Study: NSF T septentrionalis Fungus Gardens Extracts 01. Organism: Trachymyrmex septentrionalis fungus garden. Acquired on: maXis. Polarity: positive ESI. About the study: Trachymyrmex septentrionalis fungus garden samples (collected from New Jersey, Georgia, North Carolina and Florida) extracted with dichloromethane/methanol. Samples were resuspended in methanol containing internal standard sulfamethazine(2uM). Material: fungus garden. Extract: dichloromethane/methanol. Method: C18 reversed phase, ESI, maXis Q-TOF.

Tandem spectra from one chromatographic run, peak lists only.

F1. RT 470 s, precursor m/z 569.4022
195.1307	82
205.1354	119
239.1109	89
266.2834	76
299.2570	122
301.1406	75
340.1758	104
363.2031	80
363.2654	91
366.1016	72
371.2282	71
409.3188	67
421.3050	75
437.4254	76
438.3227	74
567.3211	174
567.4773	82
569.4001	999

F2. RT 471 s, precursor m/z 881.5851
184.0377	143
193.0982	707
194.0215	115
194.0991	144
248.0279	298
249.0328	119
249.0635	330
250.0670	111
266.0447	703
273.0626	330
284.0528	693
285.0542	101
291.0726	999
292.0781	172
309.0857	672
327.0955	858
328.1017	97
352.3521	84

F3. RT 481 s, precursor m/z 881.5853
184.0361	59
193.0957	73
248.0319	95
249.0626	96
266.0435	86
273.0656	44
284.0535	108
291.0745	212
309.0848	92
327.0932	66
451.3178	999
452.3202	263
453.3516	80
469.3246	61

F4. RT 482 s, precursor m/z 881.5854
184.0383	76
193.0974	72
206.0209	31
248.0310	57
249.0621	93
266.0439	95
273.0636	50
284.0518	127
291.0755	255
292.0776	42
309.0864	136
327.0941	118
451.3178	999
452.3199	280
453.3261	76

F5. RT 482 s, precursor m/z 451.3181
177.1382	165
193.1669	144
198.1331	105
209.1303	115
217.1556	180
235.1252	103
236.1512	147
255.1290	111
291.2076	111
311.2346	168
332.1371	126
361.2859	111
375.2998	501
376.3071	181
380.4213	103
398.0528	140
408.4727	153
451.3156	999

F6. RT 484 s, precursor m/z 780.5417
184.0727	999
185.0791	129
221.0577	113
358.2719	146
405.1445	118
467.3744	131
589.4762	168
589.5249	226
590.4825	142
597.4871	114
599.3983	116
630.3917	129
630.4439	116
630.7404	111
717.4293	146
721.4804	177
777.4185	121
778.4889	157

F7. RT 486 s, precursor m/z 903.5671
301.1951	180
306.0350	999
307.0428	216
349.0721	989
350.0734	203
452.3222	187
461.1969	199
477.3308	503
479.3481	244
604.3092	145
690.3979	162
716.5182	203
781.5595	146
860.5128	141
861.5366	145
900.6220	228
901.4795	142
903.5666	846

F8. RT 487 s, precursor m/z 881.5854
168.0710	88
184.0377	349
193.0981	371
206.0213	190
231.0496	127
248.0346	312
249.0628	459
250.0649	116
266.0423	498
273.0638	210
284.0534	514
285.0537	155
291.0756	999
292.0757	113
309.0853	539
327.0912	444
451.3173	737
452.3210	235

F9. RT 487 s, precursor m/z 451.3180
177.1654	113
192.1413	84
226.1315	85
251.1737	85
259.2394	180
260.2462	133
319.1896	131
337.1622	234
337.2039	119
338.1683	130
339.2367	90
355.2131	97
401.3857	121
419.3876	102
435.3210	120
437.3396	181
449.2872	999
451.3151	562

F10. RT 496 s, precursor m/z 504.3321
198.1165	158
206.0824	146
223.1473	100
236.1321	196
237.1124	149
251.0961	106
281.1520	116
309.2184	118
359.0282	99
359.1253	91
361.0202	99
375.2444	131
388.3214	105
392.2062	333
393.2053	215
454.2288	177
502.3991	97
504.3253	999

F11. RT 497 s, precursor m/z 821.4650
184.0693	426
191.0009	167
211.1418	164
223.1156	183
243.2157	124
261.2286	174
287.1998	124
313.2686	119
342.3047	143
363.2231	156
386.1699	130
414.3136	126
541.1794	118
575.5342	124
599.2026	118
635.4573	136
722.4783	122
821.4662	999

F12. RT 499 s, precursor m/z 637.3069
239.0437	62
295.1054	66
337.0228	236
393.0872	386
394.0933	70
469.1156	118
525.1786	560
526.1851	159
547.2254	41
551.2658	96
552.2733	526
553.2761	182
579.2654	79
581.2424	999
582.2458	526
583.2526	76
607.2592	60
637.3046	100

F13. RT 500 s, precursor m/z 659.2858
164.9244	13
186.0163	13
251.2384	17
331.2006	15
339.1941	14
357.2056	35
391.1599	17
523.4571	16
563.4913	24
564.5165	23
582.2460	29
583.2402	39
601.2176	14
638.3093	13
639.3047	49
639.4031	27
657.4117	344
659.2850	999

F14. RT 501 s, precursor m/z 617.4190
194.1115	189
195.1162	111
218.1041	123
221.2243	87
245.1585	97
253.1933	180
255.1707	112
299.1978	999
299.2389	137
300.2002	291
442.2802	110
473.2584	94
539.2371	949
540.2445	199
555.3999	86
605.4629	97
615.3605	124
615.4553	95

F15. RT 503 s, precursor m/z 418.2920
187.1090	34
226.0518	92
227.1759	112
232.0945	34
242.1180	87
247.0871	58
254.1765	80
263.1752	80
304.1548	102
306.1654	132
335.1862	110
375.1866	55
376.1537	55
416.3225	77
418.2928	999

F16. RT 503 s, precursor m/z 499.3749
162.1120	205
180.1336	140
190.1210	625
191.1292	213
197.1349	131
218.1223	210
236.1293	966
238.1410	226
243.1751	161
252.1180	147
254.1421	999
255.1446	295
287.1640	172
298.0254	145
298.1404	193
320.0452	133
470.3248	153
496.4123	156

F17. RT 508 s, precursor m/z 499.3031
176.1470	31
180.1367	23
193.1183	25
209.1363	24
246.1992	30
254.1424	26
255.1420	28
335.2228	186
336.2203	27
347.0704	25
369.3456	29
387.2240	30
401.3018	23
423.3287	23
442.2770	28
496.3683	27
497.3498	27
499.3016	999

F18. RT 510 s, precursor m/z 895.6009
186.0714	185
198.0513	435
199.0657	254
263.0791	280
266.0463	463
305.0880	333
323.1039	999
325.1201	229
327.0991	211
341.1129	889
361.1641	205
481.3287	223
575.5026	209
596.0244	242
780.5551	231
823.1281	203
892.5948	368
893.6624	278

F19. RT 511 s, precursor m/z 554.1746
223.0624	283
224.0662	138
225.0420	379
227.0283	118
266.9960	223
267.9998	114
276.1556	129
281.0547	205
285.0136	353
299.0620	999
300.0624	228
301.0626	158
303.0281	274
304.0186	113
355.0710	759
356.0768	324
357.0640	111
373.0772	193

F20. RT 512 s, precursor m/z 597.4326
215.1481	173
262.0432	186
299.1291	107
339.3374	107
429.2924	135
465.4349	134
468.3479	127
481.1740	207
483.3460	143
493.2511	107
534.2598	327
553.3502	107
579.4282	109
594.2769	325
594.4854	140
595.2711	118
595.3870	121
597.4305	999

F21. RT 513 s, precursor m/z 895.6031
184.0760	289
198.0507	789
241.1011	208
266.0393	250
284.0743	212
305.0920	529
323.0996	999
323.1432	228
324.1053	208
341.1136	690
390.2077	220
408.3446	230
422.2448	200
435.2742	248
451.3205	428
505.3363	234
799.5644	212
893.5237	313

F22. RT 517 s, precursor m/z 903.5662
191.0984	80
288.0227	86
297.1865	79
306.0362	999
307.0380	219
349.0752	468
355.1467	101
361.1269	78
376.1396	80
563.5055	104
625.4788	101
648.4223	83
759.4233	84
780.5831	103
860.5247	569
861.5412	216
901.4759	92
903.5701	945

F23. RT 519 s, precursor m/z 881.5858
184.0374	301
184.0735	62
193.0982	338
194.0992	76
206.0188	115
231.0519	72
248.0328	275
249.0637	504
266.0428	342
267.0446	72
273.0619	258
274.0710	77
284.0526	640
291.0760	999
292.0788	72
309.0843	402
310.0864	96
327.0954	510

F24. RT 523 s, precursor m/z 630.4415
234.1776	227
287.1050	262
297.2212	242
308.1493	999
309.1351	225
326.1593	374
378.1847	262
390.2536	294
419.3128	282
502.2790	282
505.3309	253
521.2989	294
527.3747	239
563.3782	429
575.4680	328
596.3673	308
604.4125	285
621.4273	440

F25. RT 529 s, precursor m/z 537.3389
186.0823	87
195.0647	248
206.0986	89
213.0766	161
253.1252	142
261.2190	113
282.2787	115
381.3542	103
421.2624	91
423.2066	236
425.2094	157
475.2878	97
477.3138	313
508.4151	108
534.3679	87
534.4908	114
535.3273	136
537.3398	999

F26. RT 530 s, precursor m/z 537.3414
167.0793	157
213.0762	574
225.1153	155
227.0195	192
232.0070	167
241.1523	155
253.2767	221
257.0122	169
262.1200	228
267.1773	148
268.2037	145
269.2376	148
295.1971	158
392.2457	194
425.2215	220
449.2966	157
477.3160	838
537.3428	999

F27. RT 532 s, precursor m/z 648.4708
173.1350	441
259.2367	372
264.2698	346
303.2332	422
375.2067	372
375.2312	369
390.2946	391
417.2982	406
438.2829	353
502.2722	433
509.4660	570
518.9369	338
590.4059	740
630.4449	372
634.4367	361
645.4381	444
646.2569	528
646.4185	999

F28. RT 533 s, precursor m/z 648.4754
184.0740	189
229.1559	218
234.1468	209
238.1891	207
241.1730	200
264.2639	338
369.3097	322
438.2741	225
494.3430	187
495.1372	257
568.4205	700
571.4360	187
590.4102	999
591.4159	362
632.3971	182
645.4147	382
645.5574	279
646.4221	934

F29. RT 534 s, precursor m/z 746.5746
184.0743	482
259.2412	85
276.2687	188
277.2567	98
282.2822	86
294.2802	131
310.2925	77
312.2850	78
337.2745	116
548.5050	186
600.3522	105
603.5306	999
604.5449	448
605.5452	105
686.4659	90
744.4551	162
744.5578	88
744.6514	105

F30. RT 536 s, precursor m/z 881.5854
193.0967	41
248.0361	34
249.0635	38
266.0395	44
284.0515	57
291.0757	110
309.0822	48
327.0956	38
451.3171	999
452.3223	400
453.3232	70
469.3310	87

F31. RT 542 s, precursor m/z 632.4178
191.1759	140
211.0955	582
244.1366	90
263.1449	160
293.1706	306
308.1466	459
341.1822	143
460.2723	182
516.3262	105
517.3356	127
520.2838	253
572.3883	480
573.4079	211
629.2731	253
629.3986	282
630.2848	179
630.4088	740
632.4094	999

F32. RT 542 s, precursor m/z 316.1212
196.0745	92
197.0833	273
198.0930	44
210.0893	37
231.0615	44
237.1144	49
248.1182	41
253.1665	44
258.0632	47
258.0794	57
260.0599	999
261.0585	135
262.0558	416
272.0592	73
274.0803	42
302.0856	62
311.0185	38
316.1187	597

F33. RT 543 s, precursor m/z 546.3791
183.0591	53
184.0715	38
185.0921	37
225.0771	46
360.1859	68
377.1888	55
413.2994	37
432.2326	59
434.2575	411
435.2606	78
437.2169	41
489.3186	85
490.3099	63
517.3851	38
518.4075	45
543.4448	45
544.3609	107
546.3758	999

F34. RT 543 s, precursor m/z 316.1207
190.0272	66
197.0785	77
214.0439	70
217.0289	43
225.0900	69
228.0717	57
232.0603	63
257.0837	55
260.0573	999
261.0629	260
262.0544	254
263.0559	36
272.0735	48
272.2325	48
300.0832	55
300.2765	78
301.1052	82
316.1231	565

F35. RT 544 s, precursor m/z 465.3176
194.1149	107
205.1540	92
223.0660	89
228.1540	103
279.2733	98
281.0503	103
281.0987	99
283.2629	206
299.2973	93
309.2558	129
353.1971	518
354.1966	219
381.3484	125
386.8033	119
415.3530	89
463.3033	234
463.4567	115
465.3189	999

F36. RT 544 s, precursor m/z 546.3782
183.0645	104
185.0837	38
209.0830	49
223.1018	37
229.1414	40
377.1917	63
388.2451	61
432.2302	93
434.2538	271
435.2569	73
437.2126	52
489.3155	40
490.3114	87
515.3694	45
526.4407	51
544.3607	217
544.4965	57
546.3741	999

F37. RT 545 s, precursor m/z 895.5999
168.0663	112
184.0372	250
193.0969	165
206.0203	133
231.0559	82
232.0381	67
248.0315	334
249.0632	516
266.0419	435
273.0641	235
274.0671	51
284.0528	420
285.0636	42
291.0732	999
292.0764	104
309.0846	543
327.0963	571
328.1007	116

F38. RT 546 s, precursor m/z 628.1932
207.0335	153
223.0642	690
224.0620	191
225.0415	372
266.1391	366
267.0008	188
281.0540	252
285.0088	692
299.0619	609
300.0650	155
341.0193	268
355.0687	999
356.0697	469
357.0652	201
359.0327	436
360.0308	178
373.0811	182
463.3009	143

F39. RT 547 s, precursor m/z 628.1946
223.0630	585
224.0646	98
225.0432	91
227.0280	89
266.1366	174
266.9998	185
268.9951	82
281.0521	237
285.0078	476
286.0116	142
287.0060	106
299.0644	508
300.0651	144
355.0709	999
356.0694	369
357.0677	194
359.0278	201
463.3028	138

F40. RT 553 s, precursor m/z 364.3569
191.1803	216
195.1722	117
198.1850	89
227.2215	102
230.0262	78
240.2314	64
247.2448	79
265.2473	66
266.2046	51
282.2901	304
308.2988	106
321.1698	50
322.3469	70
329.2713	79
364.3544	999

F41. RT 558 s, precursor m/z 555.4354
180.1377	50
190.1211	235
191.1237	51
192.1355	38
208.1328	76
209.1151	111
218.1159	70
234.1124	42
236.1288	999
237.1309	208
238.1331	66
252.1237	127
254.1373	432
255.1373	84
391.2820	509
392.2817	98
443.2912	51
498.3565	91

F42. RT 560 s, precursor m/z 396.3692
173.1335	314
185.1284	716
186.1727	258
189.1595	564
199.1477	999
213.1629	660
214.9871	305
216.1859	317
217.1961	392
227.1751	433
229.1990	255
235.2404	405
241.1862	327
242.2104	299
255.2138	635
275.2676	255
291.3075	252
340.3141	401

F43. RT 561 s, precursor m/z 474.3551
197.0799	94
232.0971	114
241.1579	93
248.0848	84
275.2803	104
305.1291	407
306.1372	117
344.1073	123
361.1925	359
361.2647	86
362.1936	457
362.2325	534
364.2337	114
371.3402	156
417.2603	135
436.3874	142
471.3826	115
474.3512	999

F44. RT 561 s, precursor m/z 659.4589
223.1499	128
269.1443	152
279.1239	130
313.0767	140
334.1213	105
353.2087	219
381.2820	103
386.2308	115
465.3302	343
487.3115	196
547.3265	112
563.5037	214
577.4544	452
599.4360	999
600.4376	332
657.4315	361
657.5397	127
659.4534	704

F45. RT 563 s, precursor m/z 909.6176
168.0647	141
198.0582	450
206.1514	115
207.0264	132
248.0331	208
263.0739	117
266.0383	252
283.2591	191
287.0778	113
305.0919	154
323.1000	999
325.0103	118
341.1111	540
381.3028	126
413.2798	125
501.1141	135
534.9586	122
537.3191	122

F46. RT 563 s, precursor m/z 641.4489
202.0305	89
224.1497	106
235.1306	124
243.1376	132
245.1168	80
281.1398	414
282.1441	91
317.1908	133
335.1942	198
417.3003	127
465.3303	87
466.3451	124
477.3198	999
478.3239	238
581.4153	86
639.3707	84
639.6557	95
641.4501	198

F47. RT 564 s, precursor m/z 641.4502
214.1236	64
235.1321	126
253.1462	89
263.1263	153
271.1782	53
281.1405	195
289.2053	121
317.1886	134
335.1947	118
365.2157	53
388.2497	80
469.3002	67
477.3182	999
478.3178	258
579.3929	56
638.4465	64
639.3964	53
641.4438	222

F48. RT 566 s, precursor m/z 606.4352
189.1317	58
216.1360	84
217.1244	244
235.1364	205
258.1490	318
276.1590	999
277.1578	57
295.1516	59
318.1703	75
322.1637	431
323.1646	175
336.1818	404
364.1775	162
365.1767	66
434.2894	413
435.2941	70
494.3061	92
606.4343	290

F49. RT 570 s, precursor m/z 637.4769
177.0549	995
223.1430	877
251.1405	514
269.1507	999
311.1619	219
335.1953	295
353.2053	804
354.2076	215
363.2677	421
381.2753	987
382.2855	206
395.2917	209
423.2943	251
441.2971	552
465.3333	507
553.4173	488
577.4576	323
637.4719	205

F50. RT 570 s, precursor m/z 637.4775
223.1449	584
251.1370	236
269.1499	468
270.1509	226
311.1623	347
335.1950	308
353.1977	223
363.2649	500
381.2726	999
395.2858	240
423.2864	545
441.2916	470
442.2978	200
465.3294	423
553.4166	361
577.4583	445
578.4509	215
637.4717	202

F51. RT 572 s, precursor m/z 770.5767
184.0726	558
243.2113	103
273.2195	131
278.2485	419
279.2544	116
290.2479	999
291.2486	232
300.2877	174
308.2579	439
309.2633	90
376.3215	322
392.3517	227
477.3154	98
572.5043	368
573.5082	150
574.5260	153
590.5170	364
591.5126	126

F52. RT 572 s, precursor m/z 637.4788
223.1459	999
224.1492	344
234.1095	134
251.1382	218
252.1239	200
269.1511	874
335.1948	127
353.2060	717
363.2599	198
381.2787	753
382.2750	184
395.2926	280
423.2779	134
465.3366	464
466.3351	348
553.4161	186
577.4566	581
635.4488	190

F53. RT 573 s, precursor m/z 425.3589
191.1882	85
198.1055	57
203.0017	60
205.1918	102
211.1488	66
215.0172	67
219.0814	74
231.2100	56
239.1798	74
270.1980	68
273.2565	60
301.2476	78
303.2273	88
307.2366	57
313.2131	75
405.3383	74
409.3459	100
425.3607	999

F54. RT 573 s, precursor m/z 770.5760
184.0740	638
261.2180	122
273.2204	210
278.2481	506
282.2798	123
290.2476	999
291.2357	226
300.2896	162
308.2585	318
309.2592	103
376.3189	262
392.3532	121
560.5059	119
572.5018	517
573.5057	120
574.5099	131
590.5146	334
591.5148	230

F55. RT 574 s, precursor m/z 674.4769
184.0720	272
209.0803	256
212.0995	198
237.0796	375
239.0910	999
255.0871	293
257.1034	604
309.1692	266
325.1859	215
335.2191	296
467.3701	315
523.4649	522
537.4875	474
575.5049	503
576.4947	359
617.4007	288
671.4805	501
672.4471	383

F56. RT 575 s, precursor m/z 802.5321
184.0711	931
274.2152	153
293.1751	167
305.2036	154
323.2236	162
347.1481	152
391.2853	174
413.3136	175
449.3251	758
450.3267	326
451.3378	161
669.4755	158
713.4684	280
716.4250	149
731.4678	420
745.4876	999
763.4822	172
799.5469	135

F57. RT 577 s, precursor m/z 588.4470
167.0796	43
185.0818	30
193.0496	241
194.0542	38
195.0663	247
211.0609	35
213.0757	999
214.0779	102
229.0728	48
269.1385	60
479.2598	182

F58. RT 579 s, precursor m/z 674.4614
184.0783	220
237.0763	289
239.0908	672
263.2357	218
294.1327	325
331.0934	182
335.2175	462
336.2226	419
391.2784	358
421.2535	293
502.3196	223
523.4696	193
575.5077	512
576.5094	211
671.4772	346
672.4305	192
672.4758	249
674.4579	999

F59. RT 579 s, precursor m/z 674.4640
239.0994	127
239.2374	107
266.1435	121
293.1770	310
294.1336	396
312.1518	137
335.2186	393
336.2238	143
391.2841	340
421.2576	225
477.3188	160
523.4735	195
537.4929	265
575.5042	278
671.4655	118
672.4520	113
672.6399	153
674.4639	999

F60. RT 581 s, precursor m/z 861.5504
415.1752	999
416.1776	208
471.2375	854
472.2409	195
527.3004	732
528.3038	292
529.3048	66
563.2269	259
564.2256	75
581.2379	88
583.3633	71
619.2916	183
620.2977	69
675.3535	138
676.3548	78
731.4145	134
732.4179	64
861.5560	124

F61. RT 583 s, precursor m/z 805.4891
184.0731	791
333.1655	95
415.1767	999
416.1735	136
471.2314	426
472.2419	252
527.2970	653
528.2925	143
528.3205	140
529.3099	102
563.2244	149
564.2380	115
675.3651	91
677.3578	117
731.4225	164
802.5355	124
802.6059	91
803.5248	121

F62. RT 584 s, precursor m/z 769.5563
184.0726	756
242.1511	54
259.1437	52
286.1393	51
288.1749	77
289.1604	49
306.1680	140
307.1700	75
316.1516	128
332.1528	110
334.1651	999
335.1738	102
350.1557	57
352.1747	626
408.2374	132
421.2542	76
436.2786	51
713.4622	48

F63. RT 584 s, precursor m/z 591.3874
193.0489	105
211.0612	251
213.0744	129
223.0618	89
266.1402	118
269.1367	118
295.1354	96
295.1725	89
309.1953	102
313.2781	150
419.2305	251
479.2634	343
479.2972	127
531.3675	627
532.3671	489
537.3294	112
588.5616	420
591.3820	999

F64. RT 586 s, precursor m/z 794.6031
184.0730	132
189.1330	99
197.0844	137
211.1050	142
215.1332	114
219.0876	122
250.1023	336
251.1195	127
267.2074	97
303.1563	115
304.1526	137
316.1532	116
335.2606	160
386.2358	221
412.2502	96
791.5007	149
792.5190	156
794.6093	999

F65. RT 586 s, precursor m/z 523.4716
185.1513	302
232.1387	307
240.1633	353
251.0481	344
263.1191	293
278.1431	834
294.0529	293
295.2702	358
299.2267	367
309.2032	316
394.1631	289
409.2995	298
445.3572	445
494.3127	472
508.2906	316
520.3356	362
521.3997	458
523.4738	999

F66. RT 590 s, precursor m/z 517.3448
193.2059	43
207.1796	47
229.1167	47
251.0478	318
252.0496	100
270.0594	54
306.9977	42
307.1088	566
307.1451	102
308.1123	210
309.1188	40
363.1729	999
363.3212	46
364.1768	116
419.2393	51
443.3916	40
472.3738	57
515.3718	78

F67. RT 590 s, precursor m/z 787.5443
184.0750	222
207.1058	118
313.2674	107
368.3602	88
377.3112	103
471.1679	108
563.5182	92
594.4215	117
608.5101	123
705.5443	434
706.5445	101
727.5242	663
728.5275	132
729.5297	129
730.4908	88
785.5917	112
785.6922	88
787.5477	999

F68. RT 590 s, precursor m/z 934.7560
283.2639	627
284.2682	207
309.2796	999
310.2838	291
313.2769	241
314.2756	70
335.2632	169
336.2640	106
415.1740	110
527.2931	87
528.2911	101
581.2363	81
591.4838	123
620.2856	72
637.3019	106
675.3488	97
873.5710	73
917.5489	65

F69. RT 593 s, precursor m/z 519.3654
208.1774	120
251.0469	340
252.0604	105
285.0037	116
307.1071	397
308.1165	114
351.1831	99
363.0356	109
363.1734	410
365.1858	98
407.2413	309
408.2517	182
429.3913	116
485.4527	122
517.2960	214
517.3605	103
517.4805	158
519.3687	999

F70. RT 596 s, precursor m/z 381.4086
256.2643	87
265.0547	170
297.2150	110
298.3106	999
299.3177	101
338.0557	84
349.0776	109
378.2233	70

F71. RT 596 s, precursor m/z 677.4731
177.0553	261
279.1351	394
309.1450	307
312.3220	242
391.2625	999
421.2657	371
453.2176	306
454.2317	273
465.3314	380
523.4697	289
524.4713	259
551.3295	553
563.5063	341
565.3471	293
595.4677	235
606.5583	259
675.4293	233
675.5156	230

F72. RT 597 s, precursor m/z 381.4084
181.9379	47
199.9649	68
200.1957	39
215.1368	37
229.0892	35
298.3111	999
299.3133	164
379.3674	40

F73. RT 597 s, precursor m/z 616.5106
183.1092	326
186.1124	703
190.1105	420
190.1295	292
199.1470	680
204.1176	335
221.0823	669
281.0985	308
337.2784	335
503.3765	402
523.4467	433
566.4742	999
567.4741	469
585.4916	296
598.5042	395
599.5099	285
613.3759	431
616.5015	869

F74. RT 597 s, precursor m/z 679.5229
279.1342	384
353.2063	239
391.2582	999
392.2598	505
421.2657	146
437.3375	157
439.2067	243
465.3300	379
466.3273	144
521.4015	165
523.4725	196
537.4941	281
551.3253	217
563.5009	372
566.3499	139
595.4651	347
677.4764	332
679.5288	281
